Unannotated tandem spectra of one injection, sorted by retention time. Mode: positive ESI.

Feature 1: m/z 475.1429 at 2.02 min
82.912(2%)
82.917(3%)
108.033(2%)
230.177(2%)
242.284(2%)
334.931(10%)
335.094(100%)
347.807(3%)
423.448(3%)

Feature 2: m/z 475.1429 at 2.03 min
56.973(2%)
82.914(3%)
82.959(2%)
323.241(3%)
334.978(4%)
335.015(6%)
335.057(4%)
335.095(90%)
475.143(100%)

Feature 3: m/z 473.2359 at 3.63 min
62.055(1%)
91.022(1%)
93.089(1%)
158.996(15%)
177.007(6%)
219.018(7%)
219.036(1%)
293.174(1%)
337.089(2%)
365.129(2%)
383.137(13%)
401.148(18%)
401.196(2%)
427.166(10%)
473.236(100%)

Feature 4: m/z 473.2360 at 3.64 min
92.972(1%)
98.976(2%)
158.965(2%)
158.996(28%)
177.007(12%)
219.017(12%)
263.097(1%)
295.188(2%)
337.089(3%)
365.129(2%)
383.137(18%)
401.148(35%)
427.164(13%)
455.229(2%)
473.236(100%)

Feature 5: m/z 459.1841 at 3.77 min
82.969(3%)
154.047(9%)
327.141(11%)
333.080(19%)
388.260(4%)
459.179(100%)

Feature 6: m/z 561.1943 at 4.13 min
70.890(5%)
152.917(6%)
157.101(40%)
163.112(13%)
203.053(11%)
278.145(7%)
288.139(9%)
290.155(10%)
305.351(10%)
307.181(52%)
334.144(22%)
351.171(15%)
429.202(61%)
561.191(100%)

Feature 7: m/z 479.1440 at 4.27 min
219.018(3%)
237.028(2%)
301.096(29%)
319.106(27%)
342.121(1%)
433.138(100%)

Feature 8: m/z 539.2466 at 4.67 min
66.016(1%)
66.933(2%)
76.888(2%)
98.029(1%)
137.023(5%)
137.060(4%)
140.184(2%)
189.052(36%)
193.119(4%)
194.125(2%)
201.036(3%)
329.171(2%)
339.102(2%)
342.139(2%)
345.058(6%)
368.107(83%)
369.115(100%)
539.242(100%)

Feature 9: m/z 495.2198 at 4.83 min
138.061(1%)
171.928(1%)
221.192(1%)
227.052(20%)
233.152(1%)
247.129(1%)
255.135(23%)
255.160(2%)
273.145(8%)
280.929(1%)
287.055(2%)
291.156(100%)
330.039(1%)
332.122(2%)
370.425(1%)
409.186(1%)
451.193(10%)
495.224(91%)

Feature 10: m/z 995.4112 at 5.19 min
138.029(3%)
175.036(4%)
226.044(9%)
227.053(8%)
231.098(6%)
259.093(5%)
287.124(14%)
289.140(8%)
305.135(18%)
434.155(14%)
435.162(9%)
475.191(4%)
491.186(5%)
492.197(15%)
509.199(100%)
524.187(5%)
899.948(4%)

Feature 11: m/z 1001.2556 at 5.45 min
71.050(5%)
83.050(1%)
85.029(7%)
111.044(1%)
129.055(3%)
137.023(17%)
153.054(1%)
345.061(1%)
346.068(8%)
347.074(3%)
387.070(1%)
413.086(3%)
481.077(2%)
509.072(8%)
527.084(2%)
541.097(100%)
555.113(21%)
573.124(18%)
645.087(3%)
677.118(3%)
691.128(13%)
709.139(36%)

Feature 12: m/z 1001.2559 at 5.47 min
71.050(5%)
83.049(1%)
85.029(8%)
129.055(3%)
137.023(17%)
345.060(3%)
346.068(8%)
347.076(2%)
387.070(1%)
413.088(3%)
481.078(1%)
509.071(8%)
527.080(2%)
541.097(100%)
555.113(20%)
573.124(16%)
645.085(3%)
677.115(3%)
691.128(12%)
693.135(1%)
709.139(32%)

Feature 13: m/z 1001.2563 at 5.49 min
71.050(4%)
85.029(8%)
111.044(2%)
129.054(3%)
137.023(23%)
345.061(2%)
346.068(9%)
347.076(3%)
413.088(4%)
481.075(2%)
509.070(10%)
523.085(2%)
527.086(3%)
541.097(100%)
555.113(18%)
557.093(5%)
573.123(17%)
645.087(3%)
677.111(2%)
691.129(12%)
693.111(2%)
709.139(31%)

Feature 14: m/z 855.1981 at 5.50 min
63.045(4%)
71.050(7%)
73.009(3%)
73.036(3%)
137.023(22%)
334.960(6%)
334.995(8%)
346.067(14%)
509.070(9%)
541.096(100%)
555.113(11%)
573.125(12%)
573.648(5%)
654.344(5%)
669.777(5%)
670.455(5%)
691.132(9%)
709.136(11%)
724.925(5%)

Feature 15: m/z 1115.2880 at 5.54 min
287.054(1%)
331.081(27%)
387.070(14%)
539.093(1%)
583.086(5%)
615.113(3%)
643.107(33%)
675.134(100%)

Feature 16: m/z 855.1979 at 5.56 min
71.050(5%)
71.946(1%)
85.029(4%)
137.023(25%)
147.156(2%)
190.847(2%)
345.060(2%)
346.067(8%)
347.076(3%)
413.086(4%)
509.073(9%)
541.097(100%)
555.116(13%)
573.124(18%)
677.102(3%)
691.130(4%)
709.141(11%)

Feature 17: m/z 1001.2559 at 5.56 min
71.050(4%)
83.050(1%)
85.029(8%)
111.044(1%)
129.055(3%)
137.023(16%)
345.060(1%)
346.068(6%)
347.076(3%)
387.070(1%)
413.088(2%)
481.077(1%)
509.071(7%)
527.086(2%)
541.097(100%)
555.113(15%)
573.123(16%)
645.087(3%)
677.113(3%)
691.131(6%)
709.139(33%)

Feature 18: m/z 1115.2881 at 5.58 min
287.054(1%)
331.081(18%)
387.071(14%)
539.097(2%)
583.086(8%)
615.112(3%)
643.107(28%)
675.134(100%)

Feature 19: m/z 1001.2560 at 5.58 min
71.050(4%)
85.029(8%)
111.045(2%)
129.055(2%)
137.023(18%)
303.235(2%)
345.060(3%)
346.068(5%)
347.078(3%)
413.087(3%)
509.071(9%)
541.097(100%)
555.110(16%)
573.123(17%)
645.084(2%)
677.116(3%)
687.455(2%)
691.126(5%)
709.139(32%)

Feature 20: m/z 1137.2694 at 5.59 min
91.879(2%)
353.062(15%)
662.883(2%)
696.995(4%)
697.116(87%)
739.207(2%)
843.173(100%)
991.203(4%)
1137.268(40%)

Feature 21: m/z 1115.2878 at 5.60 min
196.142(1%)
202.993(1%)
331.081(10%)
341.088(1%)
344.000(1%)
354.690(1%)
387.070(13%)
470.516(1%)
539.098(2%)
583.086(9%)
615.117(3%)
623.727(1%)
643.107(21%)
643.204(2%)
675.134(100%)
943.508(1%)
1068.190(1%)

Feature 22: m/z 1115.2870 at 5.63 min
287.055(1%)
331.048(1%)
331.082(9%)
335.010(1%)
387.071(11%)
539.092(2%)
583.088(11%)
615.118(4%)
643.107(20%)
675.133(100%)
746.143(1%)

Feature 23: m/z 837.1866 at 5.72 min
71.050(1%)
137.024(2%)
287.055(3%)
303.050(6%)
316.058(2%)
317.064(2%)
333.059(2%)
335.038(1%)
347.076(100%)
354.039(2%)
357.060(2%)
372.048(2%)
387.071(46%)
543.093(3%)
555.094(4%)
599.081(13%)
626.069(2%)
631.107(9%)
644.078(1%)
659.102(60%)
691.128(90%)
746.284(2%)

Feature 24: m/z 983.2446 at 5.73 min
85.029(1%)
303.050(2%)
347.076(42%)
387.071(19%)
469.169(3%)
537.231(1%)
555.094(2%)
599.082(7%)
631.108(4%)
659.102(40%)
691.129(100%)

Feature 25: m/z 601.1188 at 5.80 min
82.919(4%)
161.105(3%)
197.044(6%)
283.193(4%)
317.064(5%)
334.963(4%)
334.998(7%)
335.032(5%)
345.060(13%)
346.068(24%)
387.072(16%)
413.087(75%)
441.081(6%)
449.051(6%)
481.076(7%)
499.088(6%)
509.074(14%)
527.082(59%)
541.097(100%)
541.181(5%)
569.090(8%)
601.119(61%)

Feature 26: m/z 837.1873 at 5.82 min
71.050(1%)
85.029(2%)
137.023(2%)
287.055(4%)
303.050(7%)
315.049(1%)
316.059(3%)
317.066(2%)
347.076(100%)
354.035(2%)
357.060(2%)
372.047(2%)
387.070(46%)
543.094(3%)
555.090(6%)
599.081(17%)
626.068(2%)
631.109(7%)
644.079(2%)
659.102(58%)
691.129(84%)

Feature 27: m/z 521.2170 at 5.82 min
227.052(34%)
228.056(1%)
255.134(1%)
299.142(2%)
316.156(1%)
317.153(63%)
521.217(100%)

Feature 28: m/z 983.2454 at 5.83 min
85.029(2%)
287.055(1%)
303.050(2%)
347.076(39%)
387.071(20%)
555.092(2%)
599.082(10%)
631.108(5%)
644.076(1%)
659.102(36%)
691.129(100%)

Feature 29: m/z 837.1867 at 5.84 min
71.050(2%)
85.029(2%)
137.023(2%)
287.055(3%)
303.050(4%)
315.049(2%)
316.057(3%)
317.065(2%)
333.060(2%)
345.060(2%)
347.076(53%)
354.036(1%)
357.059(1%)
372.048(3%)
387.071(55%)
403.044(2%)
543.091(2%)
555.093(8%)
599.081(32%)
631.108(9%)
659.102(52%)
691.129(100%)

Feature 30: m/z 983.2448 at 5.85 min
71.050(1%)
85.029(3%)
193.851(1%)
265.707(1%)
315.903(1%)
333.060(1%)
347.076(19%)
387.071(21%)
456.545(1%)
526.316(1%)
555.091(2%)
599.082(14%)
631.110(5%)
659.102(29%)
691.129(100%)
755.887(1%)

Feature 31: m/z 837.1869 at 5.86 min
58.056(3%)
61.065(3%)
106.128(3%)
184.091(4%)
191.863(4%)
216.989(4%)
303.050(6%)
315.048(4%)
347.076(45%)
362.016(4%)
387.071(45%)
555.089(5%)
599.080(38%)
631.109(12%)
659.103(44%)
691.129(100%)

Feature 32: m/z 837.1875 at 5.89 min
71.050(3%)
85.029(2%)
287.054(2%)
303.049(5%)
316.056(2%)
317.066(3%)
335.001(2%)
335.035(2%)
345.061(2%)
347.034(2%)
347.076(39%)
354.035(2%)
372.046(4%)
387.071(56%)
543.089(2%)
555.091(9%)
599.081(38%)
627.066(3%)
631.107(12%)
659.102(48%)
691.129(100%)
746.342(2%)

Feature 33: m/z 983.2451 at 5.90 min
71.050(1%)
85.029(2%)
303.049(1%)
345.061(1%)
347.076(15%)
372.045(1%)
387.071(21%)
543.091(1%)
555.091(4%)
599.081(17%)
631.105(7%)
659.103(28%)
691.129(100%)

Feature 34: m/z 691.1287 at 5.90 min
121.029(6%)
137.024(4%)
287.053(4%)
303.050(16%)
316.057(6%)
317.065(8%)
345.061(7%)
347.075(73%)
354.036(9%)
357.061(4%)
372.046(6%)
387.070(100%)
403.043(11%)
499.102(4%)
527.083(17%)
543.092(9%)
555.091(24%)
571.086(4%)
599.082(81%)
631.103(15%)
659.101(63%)
691.129(66%)

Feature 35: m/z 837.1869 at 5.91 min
303.052(5%)
347.075(32%)
387.071(43%)
555.092(8%)
599.079(36%)
609.057(5%)
627.064(19%)
631.107(8%)
651.789(3%)
659.103(36%)
691.128(100%)

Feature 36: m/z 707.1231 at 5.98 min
76.928(5%)
137.023(100%)
227.056(6%)
234.120(5%)
317.065(6%)
345.061(16%)
346.069(17%)
347.075(15%)
413.088(26%)
441.079(8%)
451.065(13%)
483.091(18%)
511.084(6%)
527.076(5%)
539.091(5%)
541.096(16%)
542.102(9%)
543.102(25%)
571.108(57%)
675.089(7%)
698.009(5%)
707.121(7%)

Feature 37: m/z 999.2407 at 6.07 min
71.050(4%)
85.029(9%)
197.044(9%)
200.902(3%)
215.173(3%)
251.183(3%)
313.866(3%)
317.066(9%)
328.058(12%)
331.047(3%)
345.061(27%)
346.029(5%)
346.068(64%)
347.033(5%)
347.076(100%)
357.059(8%)
383.673(3%)
455.842(3%)
509.128(49%)
639.065(3%)
691.129(48%)
853.178(19%)

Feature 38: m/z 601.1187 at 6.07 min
74.901(3%)
197.044(8%)
215.055(3%)
250.993(4%)
317.065(5%)
345.061(8%)
346.068(27%)
387.074(13%)
413.087(63%)
441.081(9%)
449.050(7%)
467.061(4%)
477.996(4%)
481.071(6%)
482.783(4%)
499.089(5%)
509.073(15%)
527.008(5%)
527.082(53%)
541.097(100%)
569.095(6%)
601.118(71%)

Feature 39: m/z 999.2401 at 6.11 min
85.029(6%)
131.977(5%)
197.046(8%)
204.255(5%)
315.819(5%)
317.067(24%)
345.059(16%)
346.069(17%)
347.075(65%)
357.062(13%)
388.109(5%)
509.128(19%)
615.448(5%)
637.793(6%)
691.130(100%)
853.176(21%)
905.045(6%)

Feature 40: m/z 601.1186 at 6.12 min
115.979(6%)
151.153(4%)
272.042(6%)
317.064(8%)
334.999(9%)
335.037(15%)
345.061(9%)
346.069(30%)
387.071(17%)
413.087(68%)
467.061(9%)
481.078(14%)
499.088(5%)
509.073(16%)
527.082(77%)
541.097(100%)
569.091(9%)
593.953(5%)
601.117(68%)

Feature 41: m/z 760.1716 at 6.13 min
135.044(2%)
145.028(1%)
163.039(100%)
184.073(9%)
197.045(1%)
317.065(14%)
345.060(14%)
346.068(7%)
347.076(2%)
507.094(3%)
571.471(13%)
713.654(1%)

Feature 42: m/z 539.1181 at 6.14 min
79.929(2%)
82.920(2%)
84.949(2%)
89.953(2%)
137.023(15%)
225.177(2%)
307.121(4%)
317.064(16%)
334.990(4%)
335.025(5%)
335.059(4%)
345.058(3%)
466.372(2%)
475.162(3%)
493.175(5%)
495.129(12%)
513.543(2%)
521.104(3%)
532.011(2%)
539.118(100%)

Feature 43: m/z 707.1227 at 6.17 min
71.935(3%)
106.016(3%)
137.023(100%)
227.055(6%)
253.252(4%)
317.067(5%)
345.059(13%)
346.068(17%)
347.075(18%)
387.072(9%)
413.086(22%)
451.066(14%)
483.091(12%)
511.085(13%)
539.081(6%)
541.095(14%)
543.104(18%)
559.084(4%)
571.107(58%)
675.102(4%)
679.123(6%)
707.123(18%)

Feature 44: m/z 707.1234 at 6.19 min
79.043(4%)
137.023(100%)
299.918(5%)
317.065(6%)
318.180(4%)
345.060(11%)
346.069(14%)
347.076(11%)
387.073(11%)
413.085(23%)
451.066(12%)
474.030(5%)
483.091(12%)
511.088(13%)
539.085(9%)
541.096(9%)
543.107(25%)
571.107(64%)
615.081(6%)
707.121(14%)

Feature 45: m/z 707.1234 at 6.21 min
137.023(100%)
302.274(4%)
303.050(4%)
317.065(5%)
345.059(13%)
346.067(21%)
347.076(14%)
413.087(30%)
451.066(14%)
483.090(13%)
511.087(10%)
539.078(5%)
541.099(11%)
542.098(6%)
543.102(24%)
571.108(71%)
707.122(12%)

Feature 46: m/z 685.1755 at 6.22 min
77.945(4%)
82.920(6%)
105.052(5%)
238.100(5%)
334.995(11%)
335.035(13%)
335.098(5%)
402.179(5%)
494.477(5%)
495.127(8%)
539.117(100%)

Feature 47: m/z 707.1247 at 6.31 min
137.023(100%)
165.128(4%)
181.049(4%)
317.064(4%)
345.060(12%)
346.067(18%)
347.076(15%)
387.072(7%)
413.087(25%)
423.073(4%)
441.079(4%)
451.067(14%)
479.058(4%)
483.091(16%)
511.086(9%)
539.086(7%)
541.097(10%)
542.097(7%)
543.104(30%)
571.108(63%)
652.107(4%)
707.121(9%)

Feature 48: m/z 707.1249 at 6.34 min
137.023(100%)
197.046(5%)
220.069(5%)
345.061(12%)
346.068(16%)
347.075(29%)
413.087(30%)
433.448(5%)
451.066(13%)
483.094(12%)
511.085(12%)
541.100(11%)
542.101(11%)
543.105(35%)
560.562(6%)
571.106(64%)
707.128(17%)

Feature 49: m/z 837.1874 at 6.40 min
121.029(26%)
313.275(6%)
314.277(5%)
335.058(5%)
337.272(3%)
345.061(4%)
347.076(3%)
387.070(4%)
413.087(7%)
451.065(4%)
483.093(6%)
511.085(4%)
539.079(4%)
541.098(5%)
571.108(68%)
599.081(3%)
603.114(4%)
627.073(3%)
631.105(3%)
659.103(8%)
663.132(9%)
691.129(100%)

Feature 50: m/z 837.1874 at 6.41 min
121.029(25%)
313.274(6%)
314.277(4%)
345.061(7%)
346.069(3%)
347.075(3%)
387.070(3%)
413.086(8%)
451.065(2%)
483.093(6%)
511.086(4%)
539.080(4%)
541.099(3%)
543.111(3%)
571.108(68%)
599.080(3%)
603.112(5%)
627.079(6%)
631.108(4%)
659.102(8%)
663.130(9%)
691.129(100%)

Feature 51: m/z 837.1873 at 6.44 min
121.029(28%)
313.273(7%)
314.276(6%)
336.260(4%)
337.270(3%)
345.060(8%)
346.068(4%)
347.077(4%)
413.087(7%)
451.066(3%)
483.092(6%)
511.089(5%)
541.098(5%)
571.108(73%)
576.505(7%)
599.081(4%)
603.113(6%)
627.077(6%)
631.110(5%)
659.097(9%)
663.135(9%)
691.128(100%)

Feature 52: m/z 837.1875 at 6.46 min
121.029(23%)
261.221(3%)
313.272(12%)
314.275(9%)
335.023(4%)
335.063(7%)
336.261(4%)
337.270(4%)
345.059(9%)
413.088(7%)
483.092(7%)
539.083(4%)
541.097(4%)
571.108(65%)
576.507(6%)
603.116(4%)
627.074(3%)
631.106(4%)
659.105(7%)
663.137(9%)
691.129(100%)
746.230(4%)

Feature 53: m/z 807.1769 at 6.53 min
131.135(1%)
155.801(2%)
215.179(3%)
233.191(2%)
287.055(6%)
307.225(6%)
308.230(5%)
313.273(13%)
314.276(7%)
316.057(8%)
317.065(43%)
335.041(5%)
335.078(8%)
345.060(18%)
346.068(15%)
347.078(5%)
357.057(3%)
478.360(3%)
535.360(3%)
661.118(100%)
732.687(3%)
746.222(6%)

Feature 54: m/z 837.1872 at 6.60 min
121.029(26%)
313.273(12%)
314.277(7%)
335.005(4%)
335.052(4%)
337.272(6%)
345.059(6%)
347.077(4%)
387.071(4%)
413.086(7%)
483.091(6%)
511.088(5%)
539.080(5%)
541.096(6%)
571.108(77%)
576.503(5%)
603.110(4%)
627.077(5%)
631.104(5%)
659.103(9%)
663.131(9%)
691.129(100%)

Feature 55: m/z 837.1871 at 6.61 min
121.029(25%)
313.273(9%)
314.277(6%)
337.272(4%)
345.060(7%)
347.076(3%)
387.071(4%)
413.088(7%)
451.067(4%)
483.093(7%)
511.085(3%)
539.083(4%)
541.097(4%)
571.108(70%)
576.505(4%)
599.080(3%)
603.119(5%)
627.077(5%)
631.105(5%)
659.104(12%)
663.134(9%)
691.129(100%)

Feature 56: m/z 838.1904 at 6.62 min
121.028(21%)
313.273(6%)
314.278(5%)
337.273(5%)
345.059(6%)
346.065(6%)
347.074(5%)
348.080(5%)
413.086(5%)
414.089(4%)
542.102(3%)
571.108(28%)
572.111(49%)
575.498(4%)
576.505(3%)
577.513(4%)
628.085(4%)
632.113(4%)
660.107(8%)
664.138(9%)
691.126(15%)
692.132(100%)

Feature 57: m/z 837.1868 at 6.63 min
121.029(14%)
313.273(8%)
314.276(6%)
317.067(4%)
328.057(5%)
337.273(3%)
345.060(14%)
346.068(24%)
347.076(51%)
413.087(5%)
483.091(5%)
511.087(3%)
541.096(3%)
543.100(2%)
571.108(47%)
575.498(3%)
576.506(4%)
627.076(3%)
631.106(3%)
659.101(6%)
663.136(5%)
691.129(100%)

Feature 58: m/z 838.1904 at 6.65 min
121.028(10%)
313.273(9%)
314.277(6%)
317.065(4%)
328.057(6%)
335.072(7%)
335.108(6%)
337.270(5%)
338.277(3%)
345.061(10%)
346.067(29%)
347.075(65%)
348.079(32%)
571.108(13%)
572.111(23%)
660.099(4%)
664.136(4%)
670.451(4%)
683.752(4%)
691.132(20%)
692.132(100%)
746.397(5%)

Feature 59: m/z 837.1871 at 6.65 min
121.029(15%)
313.274(12%)
314.278(7%)
317.066(4%)
328.057(5%)
335.257(4%)
336.263(3%)
337.273(5%)
338.277(2%)
345.060(14%)
346.067(27%)
347.076(57%)
413.087(5%)
539.079(2%)
571.108(37%)
575.497(3%)
576.502(7%)
627.075(4%)
631.112(3%)
659.102(5%)
663.132(5%)
691.129(100%)

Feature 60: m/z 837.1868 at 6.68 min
121.028(8%)
313.273(11%)
314.277(9%)
315.281(2%)
317.065(9%)
328.056(5%)
329.065(2%)
335.258(3%)
336.259(2%)
337.271(6%)
338.276(3%)
345.060(14%)
346.068(24%)
347.076(67%)
357.059(6%)
413.084(2%)
571.109(22%)
574.485(2%)
575.502(2%)
576.504(6%)
659.101(3%)
691.129(100%)

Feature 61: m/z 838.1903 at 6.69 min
121.028(3%)
313.273(5%)
314.279(2%)
317.065(8%)
318.069(5%)
328.059(4%)
329.063(3%)
337.273(2%)
345.059(9%)
346.067(21%)
347.075(55%)
348.079(33%)
348.119(3%)
357.059(2%)
571.105(3%)
572.108(8%)
575.498(2%)
577.513(3%)
646.134(2%)
674.113(2%)
691.126(17%)
692.132(100%)

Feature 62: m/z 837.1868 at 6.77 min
121.028(11%)
239.237(5%)
261.221(5%)
313.273(37%)
314.276(26%)
315.280(6%)
317.064(8%)
335.258(9%)
336.262(9%)
337.273(17%)
338.276(11%)
345.065(5%)
346.067(5%)
347.077(26%)
357.061(4%)
539.287(4%)
563.278(5%)
571.108(31%)
574.496(7%)
575.502(13%)
576.507(21%)
691.129(100%)

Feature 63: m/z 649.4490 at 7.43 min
59.050(3%)
131.107(5%)
177.088(90%)
193.120(35%)
207.099(51%)
223.130(100%)
251.125(2%)
253.141(66%)
269.172(8%)
283.151(6%)
293.172(1%)
297.167(2%)
299.183(9%)
317.193(1%)
339.213(3%)
369.225(4%)
383.241(1%)

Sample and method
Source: Tetraneuris herbacea
Mass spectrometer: Orbitrap Fusion
Sample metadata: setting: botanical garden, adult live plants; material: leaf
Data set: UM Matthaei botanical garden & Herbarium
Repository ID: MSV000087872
